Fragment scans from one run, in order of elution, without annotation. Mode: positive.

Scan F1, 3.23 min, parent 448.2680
      m/e Intensity
  445.742      0.13
  440.259      0.12
  439.755      0.33
  439.253      1.00
  437.277      0.41
  437.231      0.23
  436.775      0.19
  426.248      0.17
  371.224      0.12
  307.176      0.17
  285.164      0.20
  263.147      0.24
  241.136      0.13
  219.125      0.26
  177.111      0.23
  133.086      0.39
  122.065      0.14
  111.044      0.16

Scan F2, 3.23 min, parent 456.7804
      m/e Intensity
  455.225      0.18
  455.187      0.27
  454.292      0.13
  448.764      0.45
  448.258      1.00
  403.742      0.14
  337.696      0.24
  331.172      0.12
  318.174      0.10
  307.171      0.10
  285.163      0.13
  282.181      0.11
  274.157      0.10
  252.122      0.15
  221.141      0.12
  177.112      0.13
  133.085      0.32
  111.047      0.16

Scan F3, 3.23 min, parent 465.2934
      m/e Intensity
  460.259      0.10
  459.754      0.28
  459.247      1.00
  458.275      0.15
  457.273      0.41
  456.774      0.53
  448.262      0.28
  437.238      0.10
  435.232      0.11
  419.228      0.09
  391.193      0.10
  349.188      0.13
  305.151      0.11
  296.158      0.13
  293.111      0.10
  185.132      0.09
  177.114      0.12
  133.086      0.12

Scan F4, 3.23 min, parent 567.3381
      m/e Intensity
  565.828      0.35
  565.326      0.34
  564.808      1.00
  564.292      0.50
  558.312      0.31
  557.308      0.42
  556.812      0.64
  556.310      0.42
  545.820      0.39
  514.798      0.40
  477.232      0.25
  438.245      0.28
  404.227      0.36
  393.206      0.30
  283.175      0.34
  243.122      0.54
  219.119      0.34
  133.087      0.57

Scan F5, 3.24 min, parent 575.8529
      m/e Intensity
  571.977      0.20
  568.834      0.28
  568.331      0.19
  567.827      0.38
  567.329      1.00
  556.310      0.20
  536.310      0.30
  522.804      0.17
  521.257      0.22
  459.253      0.20
  419.221      0.28
  372.682      0.20
  366.137      0.35
  365.192      0.26
  365.136      0.96
  349.184      0.17
  233.084      0.26
  133.086      0.18

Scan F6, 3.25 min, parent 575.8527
      m/e Intensity
  573.318      0.33
  568.335      0.53
  567.833      0.62
  567.328      1.00
  523.795      0.36
  495.154      0.26
  494.761      0.26
  479.278      0.24
  463.052      0.26
  419.229      0.27
  366.139      0.27
  365.137      0.76
  306.158      0.28
  305.155      0.33
  261.130      0.29
  201.103      0.32
  177.117      0.63
  133.086      0.52

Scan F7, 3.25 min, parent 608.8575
      m/e Intensity
  607.329      0.14
  606.867      0.33
  606.370      0.72
  601.831      0.23
  601.322      0.18
  600.840      0.37
  600.336      0.63
  598.860      0.16
  597.857      1.00
  589.352      0.20
  567.355      0.14
  437.237      0.18
  393.209      0.32
  366.151      0.14
  305.151      0.20
  267.157      0.15
  177.110      0.14
  133.086      0.30

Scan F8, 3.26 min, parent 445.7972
      m/e Intensity
  443.177      0.13
  441.267      0.12
  439.751      0.36
  439.250      0.93
  437.780      0.19
  437.740      0.21
  437.278      0.39
  437.239      0.17
  436.776      1.00
  434.761      0.20
  428.750      0.16
  427.243      0.11
  414.763      0.12
  296.194      0.18
  233.080      0.14
  221.146      0.12
  166.089      0.20
  133.087      0.23

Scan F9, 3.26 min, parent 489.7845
      m/e Intensity
  488.145      0.19
  487.799      0.28
  487.293      0.50
  481.765      0.51
  481.263      1.00
  480.245      0.15
  479.289      0.37
  479.248      0.16
  478.784      0.50
  470.785      0.15
  470.277      0.20
  463.442      0.12
  438.242      0.12
  437.241      0.18
  435.231      0.15
  303.142      0.14
  177.115      0.18
  133.086      0.13

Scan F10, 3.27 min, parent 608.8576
      m/e Intensity
  606.874      0.56
  606.368      1.00
  601.838      0.14
  601.339      0.20
  600.830      0.89
  600.334      0.97
  599.364      0.19
  598.861      0.21
  598.361      0.43
  597.857      0.53
  589.853      0.16
  503.246      0.17
  437.236      0.15
  393.208      0.22
  349.179      0.25
  261.130      0.23
  217.103      0.18
  133.086      0.29

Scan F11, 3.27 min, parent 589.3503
      m/e Intensity
  587.839      0.30
  587.332      0.79
  586.835      1.00
  586.302      0.56
  579.321      0.22
  578.823      0.47
  578.320      0.43
  481.258      0.20
  437.235      0.16
  419.232      0.20
  404.235      0.20
  393.208      0.18
  371.222      0.17
  365.139      0.16
  331.177      0.16
  221.138      0.29
  133.086      0.35
  111.043      0.29

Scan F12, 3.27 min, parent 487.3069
      m/e Intensity
  485.243      0.12
  482.255      0.18
  481.763      0.54
  481.262      0.85
  480.287      0.16
  479.787      0.26
  479.285      0.45
  478.785      1.00
  470.775      0.18
  470.274      0.13
  437.235      0.09
  435.214      0.12
  393.211      0.15
  349.181      0.11
  327.201      0.10
  261.129      0.11
  133.087      0.23
   99.044      0.10

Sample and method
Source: Homo sapiens
MS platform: maXis
Material: skin swab
Study: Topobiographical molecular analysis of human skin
